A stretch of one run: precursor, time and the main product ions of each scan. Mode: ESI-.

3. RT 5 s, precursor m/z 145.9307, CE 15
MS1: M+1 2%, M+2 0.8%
| m/z | rel. int. |
|---|---|
| 63.9768 | 100 |

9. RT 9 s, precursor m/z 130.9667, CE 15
| m/z | rel. int. |
|---|---|
| 124.4795 | 100 |

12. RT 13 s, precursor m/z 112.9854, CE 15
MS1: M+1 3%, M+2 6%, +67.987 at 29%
| m/z | rel. int. |
|---|---|
| 99.9236 | 100 |

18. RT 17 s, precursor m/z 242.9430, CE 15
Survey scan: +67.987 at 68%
| m/z | rel. int. |
|---|---|
| 78.9577 | 26 |
| 86.9785 | 17 |
| 130.9671 | 100 |
| 174.9545 | 17 |
| 209.8582 | 12 |

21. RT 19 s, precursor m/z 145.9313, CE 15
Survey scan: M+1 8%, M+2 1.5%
| m/z | rel. int. |
|---|---|
| 118.9620 | 100 |

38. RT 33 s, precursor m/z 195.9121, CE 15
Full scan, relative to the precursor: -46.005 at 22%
| m/z | rel. int. |
|---|---|
| 64.5637 | 74 |
| 135.9135 | 69 |
| 149.9090 | 100 |

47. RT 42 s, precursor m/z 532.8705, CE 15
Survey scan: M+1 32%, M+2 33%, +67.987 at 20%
| m/z | rel. int. |
|---|---|
| 92.9278 | 100 |
| 94.9258 | 21 |
| 150.8860 | 33 |
| 152.8858 | 48 |
| 168.0809 | 36 |
| 176.8990 | 33 |
| 210.8438 | 37 |
| 211.0359 | 21 |
| 234.8716 | 30 |
| 236.8645 | 45 |
| 242.8796 | 22 |
| 260.8802 | 41 |
| 260.8871 | 23 |
| 266.8061 | 30 |
| 268.8012 | 39 |
| 285.9054 | 26 |
| 358.7952 | 21 |
| 384.8198 | 29 |

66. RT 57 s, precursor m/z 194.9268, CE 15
| m/z | rel. int. |
|---|---|
| 96.9603 | 49 |
| 96.9992 | 15 |
| 97.0423 | 54 |
| 98.0355 | 15 |
| 115.0277 | 14 |
| 123.0817 | 29 |
| 152.8938 | 100 |
| 154.0492 | 32 |
| 160.8398 | 94 |
| 160.8462 | 41 |
| 161.1622 | 15 |
| 162.8364 | 45 |
| 190.0513 | 29 |

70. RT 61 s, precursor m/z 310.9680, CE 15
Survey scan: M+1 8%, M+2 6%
| m/z | rel. int. |
|---|---|
| 83.0121 | 2 |
| 85.0291 | 12 |
| 86.0349 | 2 |
| 87.0082 | 14 |
| 96.9584 | 3 |
| 111.0082 | 100 |
| 114.0205 | 4 |
| 129.0184 | 4 |
| 129.0230 | 2 |
| 153.0300 | 2 |
| 155.0009 | 2 |
| 158.8933 | 2 |
| 166.0596 | 2 |
| 173.0049 | 3 |
| 173.0103 | 3 |
| 191.0204 | 38 |
| 192.0242 | 3 |
| 216.8992 | 4 |

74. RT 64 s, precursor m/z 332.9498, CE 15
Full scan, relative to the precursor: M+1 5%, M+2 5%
| m/z | rel. int. |
|---|---|
| 78.9593 | 34 |
| 87.0086 | 100 |
| 88.0103 | 30 |
| 96.9585 | 59 |
| 99.0056 | 29 |
| 111.0075 | 62 |
| 119.0518 | 46 |
| 123.0098 | 29 |
| 125.0248 | 30 |
| 125.0362 | 30 |
| 127.9581 | 30 |
| 136.0313 | 27 |
| 156.9556 | 48 |
| 167.0201 | 85 |
| 181.0540 | 39 |
| 198.9654 | 69 |
| 228.9373 | 33 |
| 228.9471 | 39 |

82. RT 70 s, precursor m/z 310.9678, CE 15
| m/z | rel. int. |
|---|---|
| 85.0292 | 13 |
| 96.9620 | 17 |
| 111.0085 | 100 |
| 111.0125 | 26 |
| 116.9305 | 22 |
| 118.9413 | 21 |
| 128.0388 | 16 |
| 158.9396 | 15 |
| 165.1677 | 19 |
| 173.0016 | 18 |
| 174.0265 | 22 |
| 184.0174 | 14 |
| 191.0563 | 35 |
| 193.0180 | 17 |
| 199.8922 | 26 |
| 264.0146 | 15 |
| 277.0517 | 20 |
| 278.8562 | 20 |

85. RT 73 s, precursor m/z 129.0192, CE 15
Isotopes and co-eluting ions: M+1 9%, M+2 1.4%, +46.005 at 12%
| m/z | rel. int. |
|---|---|
| 64.8801 | 100 |

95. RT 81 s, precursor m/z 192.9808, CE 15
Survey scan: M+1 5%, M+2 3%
| m/z | rel. int. |
|---|---|
| 70.0016 | 84 |
| 78.9611 | 53 |
| 79.9562 | 91 |
| 112.0279 | 87 |
| 115.0993 | 95 |
| 121.0279 | 50 |
| 123.0557 | 39 |
| 128.0374 | 87 |
| 146.1166 | 39 |
| 148.9023 | 50 |
| 152.8934 | 55 |
| 164.8927 | 87 |
| 166.9810 | 97 |
| 192.9791 | 100 |

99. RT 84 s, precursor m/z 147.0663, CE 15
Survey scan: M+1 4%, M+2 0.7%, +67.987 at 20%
| m/z | rel. int. |
|---|---|
| 50.0735 | 89 |
| 107.0132 | 57 |
| 121.8836 | 41 |
| 129.0376 | 100 |

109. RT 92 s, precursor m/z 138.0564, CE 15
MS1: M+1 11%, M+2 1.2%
| m/z | rel. int. |
|---|---|
| 50.9473 | 82 |
| 92.0517 | 91 |
| 108.0480 | 64 |
| 111.0429 | 97 |
| 120.0464 | 79 |
| 138.0586 | 100 |

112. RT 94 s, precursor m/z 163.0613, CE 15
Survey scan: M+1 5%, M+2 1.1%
| m/z | rel. int. |
|---|---|
| 94.0276 | 100 |
| 103.0375 | 36 |
| 133.0178 | 50 |
| 145.8906 | 73 |
| 147.8961 | 73 |

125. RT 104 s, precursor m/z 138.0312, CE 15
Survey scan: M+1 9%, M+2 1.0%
| m/z | rel. int. |
|---|---|
| 138.0273 | 100 |

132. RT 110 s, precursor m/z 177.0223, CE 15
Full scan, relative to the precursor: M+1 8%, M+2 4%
| m/z | rel. int. |
|---|---|
| 72.9915 | 40 |
| 80.9806 | 67 |
| 86.9888 | 38 |
| 115.9217 | 70 |
| 130.0289 | 100 |
| 130.9643 | 48 |
| 153.0679 | 40 |
| 163.0533 | 90 |
| 165.0444 | 60 |

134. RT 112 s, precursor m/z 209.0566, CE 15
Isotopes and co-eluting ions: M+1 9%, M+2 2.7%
| m/z | rel. int. |
|---|---|
| 66.9446 | 47 |
| 81.9518 | 41 |
| 111.0409 | 27 |
| 111.0442 | 100 |
| 119.9294 | 31 |
| 134.0608 | 27 |
| 135.0539 | 58 |
| 138.0563 | 25 |
| 144.0679 | 44 |
| 149.0736 | 81 |
| 154.0440 | 78 |
| 164.0739 | 39 |
| 167.0845 | 44 |
| 168.0092 | 76 |
| 168.0263 | 36 |
| 168.0642 | 30 |
| 193.0493 | 31 |
| 196.0351 | 41 |

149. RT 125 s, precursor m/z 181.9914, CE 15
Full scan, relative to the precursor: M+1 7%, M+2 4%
| m/z | rel. int. |
|---|---|
| 105.9607 | 3 |
| 181.9914 | 100 |

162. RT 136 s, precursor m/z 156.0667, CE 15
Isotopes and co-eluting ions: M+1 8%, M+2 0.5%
| m/z | rel. int. |
|---|---|
| 137.0250 | 100 |

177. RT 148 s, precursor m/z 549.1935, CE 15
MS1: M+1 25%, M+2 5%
| m/z | rel. int. |
|---|---|
| 150.0326 | 34 |
| 163.0761 | 55 |
| 178.0517 | 76 |
| 207.0674 | 73 |
| 212.0039 | 90 |
| 240.1369 | 51 |
| 248.0958 | 65 |
| 263.1035 | 81 |
| 282.0776 | 46 |
| 283.0957 | 40 |
| 291.0946 | 92 |
| 301.0534 | 34 |
| 309.1037 | 100 |
| 313.0809 | 59 |
| 455.1569 | 35 |
| 461.1766 | 62 |
| 461.1908 | 60 |
| 519.0631 | 48 |

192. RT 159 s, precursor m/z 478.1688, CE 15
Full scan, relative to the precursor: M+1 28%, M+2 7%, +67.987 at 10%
| m/z | rel. int. |
|---|---|
| 85.0307 | 89 |
| 99.0073 | 84 |
| 113.0215 | 100 |
| 114.0405 | 70 |
| 159.0442 | 52 |
| 171.8756 | 54 |
| 177.0535 | 60 |
| 197.1273 | 51 |
| 198.0455 | 62 |
| 199.1015 | 89 |
| 225.0555 | 92 |
| 238.1055 | 62 |
| 239.0882 | 71 |
| 287.1100 | 98 |
| 301.9782 | 54 |
| 338.1196 | 52 |
| 343.1346 | 85 |
| 437.0022 | 65 |

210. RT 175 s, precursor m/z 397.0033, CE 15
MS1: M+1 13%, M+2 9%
| m/z | rel. int. |
|---|---|
| 79.9576 | 4 |
| 80.9650 | 1 |
| 107.0506 | 34 |
| 108.0537 | 3 |
| 187.0074 | 100 |
| 188.0109 | 7 |
| 189.0030 | 4 |

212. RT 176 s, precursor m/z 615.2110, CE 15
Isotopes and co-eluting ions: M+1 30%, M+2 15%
| m/z | rel. int. |
|---|---|
| 79.9592 | 4 |
| 80.9647 | 6 |
| 107.0506 | 16 |
| 179.0176 | 1 |
| 187.0078 | 100 |
| 189.0040 | 4 |
| 189.0105 | 2 |
| 218.7496 | 4 |
| 224.1139 | 2 |
| 258.9353 | 1 |
| 286.0768 | 2 |
| 348.9823 | 2 |
| 376.0897 | 2 |
| 377.0836 | 10 |
| 455.1823 | 1 |
| 457.0334 | 1 |
| 457.0435 | 3 |
| 549.0266 | 1 |

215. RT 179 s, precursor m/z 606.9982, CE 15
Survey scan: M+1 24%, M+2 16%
| m/z | rel. int. |
|---|---|
| 79.9579 | 2 |
| 80.9671 | 2 |
| 107.0496 | 9 |
| 187.0073 | 100 |
| 188.0105 | 4 |
| 189.0010 | 4 |
| 190.0105 | 1 |
| 216.0155 | 2 |
| 254.1199 | 1 |
| 300.9990 | 2 |
| 308.0417 | 2 |
| 317.6943 | 1 |
| 397.0021 | 19 |
| 397.9981 | 2 |
| 398.0132 | 1 |
| 399.0006 | 2 |
| 495.1529 | 1 |
| 500.2311 | 1 |

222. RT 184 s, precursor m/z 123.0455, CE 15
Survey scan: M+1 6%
| m/z | rel. int. |
|---|---|
| 121.0291 | 100 |

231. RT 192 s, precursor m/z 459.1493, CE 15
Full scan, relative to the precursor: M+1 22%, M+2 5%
| m/z | rel. int. |
|---|---|
| 127.0785 | 3 |
| 149.0605 | 8 |
| 186.9302 | 4 |
| 188.0818 | 3 |
| 202.0953 | 4 |
| 216.1118 | 9 |
| 216.1178 | 7 |
| 217.1221 | 9 |
| 218.1296 | 6 |
| 258.1340 | 3 |
| 283.0580 | 20 |
| 284.1030 | 20 |
| 285.1104 | 100 |
| 285.1713 | 3 |
| 286.1145 | 16 |
| 326.0742 | 5 |
| 352.7397 | 4 |
| 442.0849 | 3 |

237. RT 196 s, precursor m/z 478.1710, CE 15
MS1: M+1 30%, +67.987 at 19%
| m/z | rel. int. |
|---|---|
| 95.0120 | 76 |
| 153.0192 | 91 |
| 153.0558 | 76 |
| 163.0376 | 58 |
| 184.0036 | 52 |
| 190.1352 | 100 |
| 201.0564 | 52 |
| 258.0796 | 50 |
| 262.7696 | 70 |
| 269.0474 | 58 |
| 279.0836 | 52 |
| 283.0670 | 65 |
| 287.1147 | 98 |
| 301.0648 | 55 |
| 303.1420 | 74 |
| 332.1287 | 52 |
| 348.0360 | 61 |
| 382.1133 | 71 |

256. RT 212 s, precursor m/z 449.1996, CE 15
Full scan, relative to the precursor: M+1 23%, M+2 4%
| m/z | rel. int. |
|---|---|
| 85.0303 | 7 |
| 112.9840 | 11 |
| 113.0242 | 18 |
| 133.0125 | 10 |
| 141.0915 | 10 |
| 167.1076 | 8 |
| 217.0833 | 6 |
| 224.8541 | 8 |
| 247.0949 | 8 |
| 248.0952 | 23 |
| 249.0985 | 9 |
| 269.0749 | 10 |
| 296.7853 | 7 |
| 332.1984 | 7 |
| 363.9386 | 7 |
| 383.0698 | 10 |
| 383.1303 | 100 |
| 449.1996 | 42 |

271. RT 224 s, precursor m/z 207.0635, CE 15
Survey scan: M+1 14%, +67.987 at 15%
| m/z | rel. int. |
|---|---|
| 71.9385 | 21 |
| 126.9946 | 56 |
| 161.0604 | 100 |
| 163.0673 | 75 |
| 163.0742 | 18 |
| 179.0728 | 24 |

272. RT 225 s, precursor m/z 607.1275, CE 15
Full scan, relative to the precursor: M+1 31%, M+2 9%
| m/z | rel. int. |
|---|---|
| 139.0351 | 24 |
| 161.9455 | 23 |
| 220.0109 | 32 |
| 238.9956 | 20 |
| 248.0926 | 17 |
| 255.0644 | 100 |
| 256.0701 | 36 |
| 310.9931 | 17 |
| 328.0868 | 17 |
| 343.1379 | 55 |
| 400.1019 | 22 |
| 406.2982 | 16 |
| 431.0966 | 39 |
| 432.1048 | 39 |
| 433.1002 | 30 |
| 494.1671 | 17 |
| 495.1006 | 18 |
| 543.2775 | 16 |

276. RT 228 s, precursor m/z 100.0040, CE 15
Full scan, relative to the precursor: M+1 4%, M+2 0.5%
| m/z | rel. int. |
|---|---|
| 67.5847 | 100 |

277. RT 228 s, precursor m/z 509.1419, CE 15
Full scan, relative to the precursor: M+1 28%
| m/z | rel. int. |
|---|---|
| 142.9648 | 53 |
| 148.9935 | 52 |
| 168.9800 | 58 |
| 175.1147 | 100 |
| 193.0378 | 47 |
| 197.0625 | 47 |
| 215.0102 | 48 |
| 215.0230 | 79 |
| 240.0767 | 55 |
| 277.7231 | 98 |
| 286.1108 | 52 |
| 289.1034 | 76 |
| 370.3362 | 47 |
| 395.0714 | 50 |
| 399.1821 | 66 |
| 423.1360 | 48 |
| 449.1373 | 61 |
| 465.1395 | 74 |

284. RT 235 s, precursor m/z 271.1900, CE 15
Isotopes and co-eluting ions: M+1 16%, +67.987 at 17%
| m/z | rel. int. |
|---|---|
| 95.0858 | 9 |
| 96.1248 | 7 |
| 97.0659 | 10 |
| 98.0353 | 12 |
| 115.0766 | 12 |
| 119.0502 | 6 |
| 137.0964 | 6 |
| 137.9322 | 9 |
| 139.0795 | 15 |
| 155.1079 | 42 |
| 157.0653 | 12 |
| 176.0486 | 9 |
| 188.0521 | 8 |
| 192.0485 | 9 |
| 193.0528 | 8 |
| 197.0063 | 15 |
| 227.2023 | 10 |
| 271.1908 | 100 |

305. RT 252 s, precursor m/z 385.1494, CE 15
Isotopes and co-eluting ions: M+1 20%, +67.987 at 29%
| m/z | rel. int. |
|---|---|
| 103.0022 | 49 |
| 129.0905 | 42 |
| 159.0817 | 69 |
| 169.1226 | 61 |
| 183.9916 | 58 |
| 193.0324 | 69 |
| 193.0375 | 43 |
| 193.0476 | 42 |
| 218.0563 | 62 |
| 225.8699 | 50 |
| 233.0814 | 100 |
| 243.8831 | 54 |
| 244.8869 | 46 |
| 248.1031 | 61 |
| 265.1883 | 45 |
| 321.3798 | 50 |
| 355.1585 | 97 |
| 356.1611 | 61 |

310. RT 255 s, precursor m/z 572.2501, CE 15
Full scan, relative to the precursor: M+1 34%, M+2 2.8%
| m/z | rel. int. |
|---|---|
| 96.9606 | 15 |
| 97.9664 | 1 |
| 105.0597 | 1 |
| 155.9908 | 1 |
| 195.0600 | 1 |
| 205.0601 | 1 |
| 209.0794 | 2 |
| 235.0848 | 1 |
| 249.9176 | 1 |
| 251.8741 | 1 |
| 266.0925 | 1 |
| 276.0949 | 2 |
| 377.1021 | 1 |
| 393.0968 | 1 |
| 453.3981 | 1 |
| 491.2701 | 1 |
| 536.5853 | 2 |
| 572.2523 | 100 |

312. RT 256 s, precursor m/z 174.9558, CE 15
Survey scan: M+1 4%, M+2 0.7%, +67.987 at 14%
| m/z | rel. int. |
|---|---|
| 79.5642 | 100 |
| 130.9683 | 35 |
| 134.0371 | 44 |
| 136.5393 | 47 |
| 159.0280 | 60 |

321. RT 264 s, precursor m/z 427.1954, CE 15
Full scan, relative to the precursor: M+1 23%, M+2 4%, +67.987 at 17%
| m/z | rel. int. |
|---|---|
| 96.9583 | 17 |
| 113.0236 | 11 |
| 113.0585 | 16 |
| 115.0031 | 17 |
| 153.0177 | 14 |
| 153.0880 | 12 |
| 165.0533 | 17 |
| 167.0272 | 12 |
| 191.0400 | 12 |
| 191.9452 | 17 |
| 211.1258 | 19 |
| 247.8523 | 13 |
| 253.1452 | 15 |
| 259.1081 | 17 |
| 261.9903 | 13 |
| 382.9490 | 15 |
| 386.0268 | 15 |
| 427.1972 | 100 |

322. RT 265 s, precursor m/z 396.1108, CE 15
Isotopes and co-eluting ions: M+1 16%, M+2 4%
| m/z | rel. int. |
|---|---|
| 84.0489 | 26 |
| 107.0892 | 17 |
| 109.0327 | 18 |
| 112.0750 | 21 |
| 148.0491 | 18 |
| 150.0901 | 16 |
| 168.1013 | 41 |
| 211.9847 | 15 |
| 240.0324 | 17 |
| 244.0981 | 17 |
| 307.0992 | 30 |
| 312.0887 | 17 |
| 316.1542 | 100 |
| 317.1596 | 24 |
| 318.1599 | 16 |
| 335.0938 | 41 |
| 354.1141 | 16 |
| 396.1091 | 97 |

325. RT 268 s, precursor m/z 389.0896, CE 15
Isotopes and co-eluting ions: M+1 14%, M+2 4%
| m/z | rel. int. |
|---|---|
| 113.0281 | 41 |
| 137.0260 | 48 |
| 137.0956 | 34 |
| 166.0270 | 28 |
| 167.0325 | 31 |
| 168.0367 | 21 |
| 169.1191 | 25 |
| 169.1242 | 29 |
| 180.0421 | 56 |
| 193.1195 | 18 |
| 195.0652 | 39 |
| 206.9007 | 19 |
| 234.0770 | 24 |
| 235.0961 | 49 |
| 258.0111 | 21 |
| 300.7841 | 24 |
| 323.1847 | 22 |
| 389.0922 | 100 |

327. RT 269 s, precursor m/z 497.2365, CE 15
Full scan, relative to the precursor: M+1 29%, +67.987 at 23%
| m/z | rel. int. |
|---|---|
| 85.0296 | 9 |
| 103.0017 | 6 |
| 113.0239 | 11 |
| 134.0394 | 6 |
| 175.0191 | 6 |
| 185.1178 | 7 |
| 227.0739 | 6 |
| 247.0934 | 9 |
| 253.1416 | 6 |
| 319.1888 | 32 |
| 320.1921 | 100 |
| 321.1947 | 30 |
| 333.8717 | 6 |
| 352.7256 | 9 |
| 429.2164 | 6 |
| 431.2253 | 12 |
| 432.6943 | 7 |
| 494.0838 | 8 |

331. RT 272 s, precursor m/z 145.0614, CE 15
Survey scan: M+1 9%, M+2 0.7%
| m/z | rel. int. |
|---|---|
| 50.9808 | 69 |
| 127.3024 | 100 |
| 128.7068 | 62 |

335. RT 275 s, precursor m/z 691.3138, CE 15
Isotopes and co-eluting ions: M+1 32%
| m/z | rel. int. |
|---|---|
| 113.0244 | 2 |
| 345.1541 | 100 |
| 346.1571 | 15 |
| 347.1594 | 2 |

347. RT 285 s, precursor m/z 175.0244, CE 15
| m/z | rel. int. |
|---|---|
| 52.0951 | 90 |
| 95.9540 | 100 |
| 109.0289 | 95 |
| 159.8918 | 75 |

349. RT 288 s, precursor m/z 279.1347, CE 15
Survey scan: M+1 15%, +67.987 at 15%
| m/z | rel. int. |
|---|---|
| 80.0501 | 12 |
| 108.0453 | 87 |
| 109.0485 | 9 |
| 110.0615 | 9 |
| 124.0189 | 16 |
| 128.0688 | 8 |
| 128.0743 | 25 |
| 137.1194 | 6 |
| 142.9662 | 11 |
| 147.8911 | 14 |
| 153.1766 | 10 |
| 164.0165 | 6 |
| 200.0686 | 7 |
| 207.8552 | 12 |
| 237.1223 | 100 |
| 238.1282 | 15 |
| 239.1328 | 22 |
| 279.1349 | 14 |

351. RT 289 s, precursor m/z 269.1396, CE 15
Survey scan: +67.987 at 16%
| m/z | rel. int. |
|---|---|
| 109.0375 | 22 |
| 127.0517 | 100 |
| 128.0360 | 34 |
| 129.0701 | 35 |
| 131.0544 | 31 |
| 132.9081 | 65 |
| 135.0452 | 19 |
| 136.0559 | 62 |
| 138.1004 | 43 |
| 149.0989 | 26 |
| 153.0888 | 20 |
| 201.1158 | 20 |
| 207.1415 | 45 |
| 207.1516 | 58 |
| 209.9184 | 35 |
| 226.8766 | 30 |
| 254.3067 | 55 |
| 269.1363 | 26 |

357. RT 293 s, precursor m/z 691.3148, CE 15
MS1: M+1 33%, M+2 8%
| m/z | rel. int. |
|---|---|
| 113.0244 | 2 |
| 345.1546 | 100 |
| 346.1581 | 16 |
| 347.1604 | 2 |

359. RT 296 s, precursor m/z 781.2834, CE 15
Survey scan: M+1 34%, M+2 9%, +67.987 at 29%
| m/z | rel. int. |
|---|---|
| 99.0065 | 10 |
| 114.0300 | 11 |
| 318.9355 | 7 |
| 327.8986 | 8 |
| 345.1543 | 91 |
| 413.1427 | 8 |
| 414.1454 | 11 |
| 503.8072 | 11 |
| 516.0159 | 8 |
| 545.1439 | 6 |
| 571.9879 | 8 |
| 650.0188 | 7 |
| 650.6955 | 11 |
| 713.2969 | 100 |
| 714.3031 | 13 |
| 716.0652 | 7 |
| 737.2421 | 9 |
| 781.2849 | 8 |

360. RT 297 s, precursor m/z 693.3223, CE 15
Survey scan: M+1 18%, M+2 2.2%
| m/z | rel. int. |
|---|---|
| 84.0181 | 22 |
| 180.0717 | 18 |
| 245.1199 | 38 |
| 343.1590 | 30 |
| 345.1527 | 100 |
| 345.1624 | 24 |
| 346.1583 | 34 |
| 347.1598 | 25 |
| 351.0484 | 18 |
| 425.6619 | 30 |
| 427.1552 | 20 |
| 445.0655 | 29 |
| 447.1534 | 31 |
| 519.1810 | 53 |
| 520.1927 | 24 |
| 563.6914 | 37 |
| 579.2426 | 37 |
| 601.9081 | 20 |

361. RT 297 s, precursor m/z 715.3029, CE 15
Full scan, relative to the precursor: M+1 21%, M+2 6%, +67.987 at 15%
| m/z | rel. int. |
|---|---|
| 113.0246 | 37 |
| 116.9312 | 37 |
| 150.9159 | 44 |
| 172.9906 | 31 |
| 174.9571 | 37 |
| 196.9769 | 35 |
| 267.1367 | 32 |
| 269.1490 | 48 |
| 319.9106 | 56 |
| 337.0631 | 69 |
| 384.0978 | 31 |
| 387.3853 | 34 |
| 508.4204 | 77 |
| 541.1651 | 37 |
| 574.9205 | 100 |
| 647.9971 | 42 |
| 655.2518 | 68 |
| 697.6000 | 45 |

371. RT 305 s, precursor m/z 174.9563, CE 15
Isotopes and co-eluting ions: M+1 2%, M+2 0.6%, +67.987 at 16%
| m/z | rel. int. |
|---|---|
| 86.9763 | 49 |
| 135.0819 | 74 |
| 142.9785 | 100 |
| 147.0401 | 51 |

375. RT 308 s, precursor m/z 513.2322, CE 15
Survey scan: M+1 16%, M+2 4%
| m/z | rel. int. |
|---|---|
| 146.9406 | 18 |
| 174.9570 | 100 |
| 179.1056 | 34 |
| 179.1102 | 20 |
| 180.1103 | 29 |
| 181.8629 | 22 |
| 183.1023 | 20 |
| 226.9162 | 23 |
| 242.9408 | 21 |
| 264.9391 | 25 |
| 311.1031 | 24 |
| 336.1929 | 75 |
| 337.1958 | 68 |
| 339.1750 | 33 |
| 362.1435 | 31 |
| 402.1800 | 20 |
| 445.0689 | 20 |
| 513.2283 | 28 |

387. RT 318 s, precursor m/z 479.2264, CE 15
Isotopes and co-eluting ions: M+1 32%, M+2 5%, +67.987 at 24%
| m/z | rel. int. |
|---|---|
| 131.0517 | 11 |
| 168.9580 | 15 |
| 201.0173 | 16 |
| 202.0227 | 17 |
| 302.0708 | 46 |
| 319.0945 | 17 |
| 345.1550 | 12 |
| 399.0505 | 28 |
| 408.4779 | 24 |
| 411.1991 | 17 |
| 412.2050 | 21 |
| 413.1601 | 100 |
| 413.2191 | 25 |
| 416.1100 | 14 |
| 418.7783 | 19 |
| 433.0543 | 15 |
| 462.0997 | 11 |
| 479.2266 | 37 |

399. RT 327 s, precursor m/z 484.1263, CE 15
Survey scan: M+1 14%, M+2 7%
| m/z | rel. int. |
|---|---|
| 134.0762 | 2 |
| 152.0124 | 2 |
| 155.1081 | 2 |
| 156.1067 | 2 |
| 159.0463 | 8 |
| 159.0583 | 2 |
| 170.9404 | 2 |
| 205.8451 | 2 |
| 243.8795 | 2 |
| 248.0836 | 2 |
| 249.1507 | 2 |
| 263.1068 | 4 |
| 272.1284 | 100 |
| 273.1328 | 16 |
| 285.8828 | 2 |
| 307.0948 | 2 |
| 311.9771 | 2 |
| 484.1258 | 27 |

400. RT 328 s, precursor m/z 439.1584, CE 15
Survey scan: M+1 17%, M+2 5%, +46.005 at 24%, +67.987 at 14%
| m/z | rel. int. |
|---|---|
| 101.9392 | 54 |
| 139.9555 | 47 |
| 147.9280 | 49 |
| 182.9549 | 44 |
| 187.0091 | 51 |
| 197.1185 | 66 |
| 202.9047 | 49 |
| 219.1402 | 100 |
| 234.0917 | 44 |
| 245.1777 | 81 |
| 258.9770 | 58 |
| 263.1308 | 58 |
| 264.1595 | 66 |
| 267.1620 | 44 |
| 334.1734 | 56 |
| 341.0252 | 85 |
| 358.8196 | 78 |
| 439.1560 | 75 |

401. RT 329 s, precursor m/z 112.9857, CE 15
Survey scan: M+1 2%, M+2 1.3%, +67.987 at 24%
| m/z | rel. int. |
|---|---|
| 90.5246 | 100 |
| 99.9287 | 24 |

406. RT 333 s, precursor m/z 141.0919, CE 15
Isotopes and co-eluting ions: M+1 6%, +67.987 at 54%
| m/z | rel. int. |
|---|---|
| 95.0021 | 100 |
| 139.1331 | 71 |

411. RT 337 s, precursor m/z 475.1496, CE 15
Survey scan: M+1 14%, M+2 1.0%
| m/z | rel. int. |
|---|---|
| 107.0525 | 20 |
| 113.0243 | 52 |
| 144.0693 | 19 |
| 149.0599 | 100 |
| 163.0420 | 20 |
| 175.0242 | 28 |
| 226.8798 | 30 |
| 253.1235 | 31 |
| 254.1305 | 26 |
| 262.1246 | 17 |
| 271.8766 | 22 |
| 286.0464 | 20 |
| 297.1079 | 32 |
| 297.1134 | 33 |
| 298.1172 | 88 |
| 301.0840 | 41 |
| 319.0872 | 18 |
| 357.1886 | 22 |

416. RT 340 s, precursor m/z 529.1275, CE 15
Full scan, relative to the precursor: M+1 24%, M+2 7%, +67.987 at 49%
| m/z | rel. int. |
|---|---|
| 85.0288 | 3 |
| 114.0300 | 2 |
| 149.0608 | 23 |
| 150.0671 | 2 |
| 202.0617 | 2 |
| 236.9234 | 2 |
| 262.1194 | 3 |
| 267.0625 | 3 |
| 284.1016 | 2 |
| 285.1104 | 17 |
| 286.1100 | 5 |
| 370.4373 | 2 |
| 373.1407 | 2 |
| 446.7131 | 2 |
| 459.2732 | 2 |
| 461.1414 | 100 |
| 462.1437 | 18 |
| 495.1201 | 2 |

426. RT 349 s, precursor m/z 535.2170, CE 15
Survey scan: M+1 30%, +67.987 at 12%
| m/z | rel. int. |
|---|---|
| 118.0284 | 35 |
| 169.1208 | 52 |
| 186.0199 | 38 |
| 188.9518 | 49 |
| 194.9382 | 35 |
| 246.8963 | 39 |
| 264.8755 | 41 |
| 275.0822 | 100 |
| 303.1236 | 46 |
| 323.9249 | 44 |
| 362.0809 | 54 |
| 383.1727 | 38 |
| 385.2054 | 71 |
| 411.6777 | 47 |
| 440.0713 | 51 |
| 440.1006 | 37 |
| 518.1790 | 49 |
| 535.2214 | 51 |

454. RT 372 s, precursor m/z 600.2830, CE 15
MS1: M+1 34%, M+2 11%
| m/z | rel. int. |
|---|---|
| 96.9598 | 7 |
| 113.0239 | 4 |
| 185.1175 | 3 |
| 197.9470 | 3 |
| 208.1422 | 3 |
| 223.0934 | 13 |
| 239.8996 | 5 |
| 240.9620 | 4 |
| 248.0773 | 5 |
| 254.1296 | 3 |
| 333.1607 | 4 |
| 349.1999 | 4 |
| 355.0044 | 3 |
| 379.1989 | 4 |
| 531.2294 | 5 |
| 533.2979 | 3 |
| 541.2574 | 4 |
| 600.2828 | 100 |

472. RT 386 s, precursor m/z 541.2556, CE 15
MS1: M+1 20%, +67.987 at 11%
| m/z | rel. int. |
|---|---|
| 87.0077 | 44 |
| 113.0257 | 57 |
| 165.0920 | 29 |
| 173.0479 | 46 |
| 247.1775 | 31 |
| 283.1626 | 43 |
| 288.1535 | 30 |
| 289.7540 | 30 |
| 323.0362 | 36 |
| 334.2087 | 43 |
| 341.0995 | 36 |
| 365.1897 | 33 |
| 366.4106 | 31 |
| 367.2484 | 36 |
| 407.2778 | 31 |
| 463.1552 | 31 |
| 481.2305 | 70 |
| 541.2537 | 100 |

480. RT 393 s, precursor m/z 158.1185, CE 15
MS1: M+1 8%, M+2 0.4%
| m/z | rel. int. |
|---|---|
| 78.6858 | 100 |
| 158.1180 | 93 |

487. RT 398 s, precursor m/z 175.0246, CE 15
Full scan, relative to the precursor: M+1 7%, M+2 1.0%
| m/z | rel. int. |
|---|---|
| 86.9775 | 100 |

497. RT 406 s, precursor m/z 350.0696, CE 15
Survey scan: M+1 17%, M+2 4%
| m/z | rel. int. |
|---|---|
| 159.0457 | 29 |
| 161.0623 | 7 |
| 171.1024 | 8 |
| 177.0928 | 16 |
| 187.0601 | 8 |
| 188.0465 | 10 |
| 198.8747 | 8 |
| 203.0123 | 8 |
| 205.1226 | 7 |
| 210.8281 | 7 |
| 227.1037 | 7 |
| 229.0390 | 14 |
| 251.1678 | 11 |
| 270.1122 | 42 |
| 271.1200 | 13 |
| 272.1274 | 100 |
| 274.1433 | 22 |
| 320.1914 | 11 |

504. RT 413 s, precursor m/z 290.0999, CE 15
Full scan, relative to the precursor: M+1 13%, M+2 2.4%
| m/z | rel. int. |
|---|---|
| 74.0241 | 17 |
| 98.9554 | 4 |
| 108.0205 | 14 |
| 119.0853 | 12 |
| 134.0615 | 6 |
| 147.0827 | 8 |
| 152.0520 | 6 |
| 163.0221 | 4 |
| 164.1046 | 5 |
| 178.0209 | 5 |
| 181.0323 | 4 |
| 209.8642 | 5 |
| 213.0924 | 6 |
| 217.7484 | 4 |
| 222.1122 | 100 |
| 222.2617 | 6 |
| 224.1189 | 6 |
| 233.1534 | 4 |

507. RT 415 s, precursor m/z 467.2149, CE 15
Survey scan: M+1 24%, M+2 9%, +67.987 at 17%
| m/z | rel. int. |
|---|---|
| 79.9581 | 4 |
| 96.9602 | 43 |
| 113.0258 | 7 |
| 116.9268 | 4 |
| 137.9451 | 4 |
| 249.8103 | 4 |
| 271.1526 | 3 |
| 291.1525 | 7 |
| 291.1597 | 8 |
| 331.1742 | 100 |
| 332.0325 | 3 |
| 332.1758 | 12 |
| 333.1839 | 6 |
| 399.1605 | 9 |
| 400.1691 | 5 |
| 403.4801 | 5 |
| 421.2585 | 3 |
| 467.2085 | 8 |

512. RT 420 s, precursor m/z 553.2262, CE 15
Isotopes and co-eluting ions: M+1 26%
| m/z | rel. int. |
|---|---|
| 113.0237 | 14 |
| 126.0108 | 14 |
| 128.0100 | 20 |
| 189.9729 | 100 |
| 190.9778 | 20 |
| 191.9681 | 75 |
| 192.9718 | 13 |
| 195.9471 | 12 |
| 253.1450 | 12 |
| 275.0256 | 50 |
| 277.0231 | 35 |
| 297.1431 | 12 |
| 370.1888 | 11 |
| 377.2307 | 15 |
| 381.2530 | 14 |
| 487.2964 | 10 |
| 510.1862 | 11 |
| 511.2827 | 13 |

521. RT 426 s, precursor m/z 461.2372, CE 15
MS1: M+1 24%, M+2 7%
| m/z | rel. int. |
|---|---|
| 71.0140 | 4 |
| 75.0089 | 4 |
| 85.0288 | 11 |
| 99.0078 | 5 |
| 113.0249 | 17 |
| 150.1046 | 15 |
| 173.0953 | 22 |
| 191.1044 | 10 |
| 223.1328 | 5 |
| 245.1153 | 100 |
| 287.2019 | 13 |
| 287.2230 | 6 |
| 289.1057 | 70 |
| 289.2159 | 7 |
| 301.2131 | 4 |
| 347.2237 | 4 |
| 447.2361 | 13 |
| 461.2368 | 17 |

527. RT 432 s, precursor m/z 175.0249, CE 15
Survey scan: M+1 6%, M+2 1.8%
| m/z | rel. int. |
|---|---|
| 61.1355 | 54 |
| 99.9280 | 54 |
| 102.9688 | 57 |
| 159.8894 | 75 |
| 161.4187 | 100 |

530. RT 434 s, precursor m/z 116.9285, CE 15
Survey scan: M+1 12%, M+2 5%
| m/z | rel. int. |
|---|---|
| 99.9266 | 100 |
| 100.9255 | 13 |
| 101.9291 | 16 |
| 102.9244 | 20 |
| 116.9275 | 38 |

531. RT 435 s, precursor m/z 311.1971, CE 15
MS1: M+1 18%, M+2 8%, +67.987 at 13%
| m/z | rel. int. |
|---|---|
| 102.9705 | 26 |
| 109.0404 | 38 |
| 127.0487 | 34 |
| 139.1131 | 30 |
| 156.1137 | 39 |
| 159.8915 | 23 |
| 165.0921 | 26 |
| 174.9557 | 19 |
| 175.1140 | 37 |
| 183.0111 | 100 |
| 183.0172 | 30 |
| 183.0943 | 47 |
| 223.2086 | 19 |
| 229.0897 | 23 |
| 230.0887 | 22 |
| 248.1723 | 23 |
| 265.1873 | 39 |
| 293.1748 | 89 |

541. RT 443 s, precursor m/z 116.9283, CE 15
| m/z | rel. int. |
|---|---|
| 99.9257 | 100 |
| 116.9303 | 20 |

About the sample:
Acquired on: Waters SYNAPT G2-S
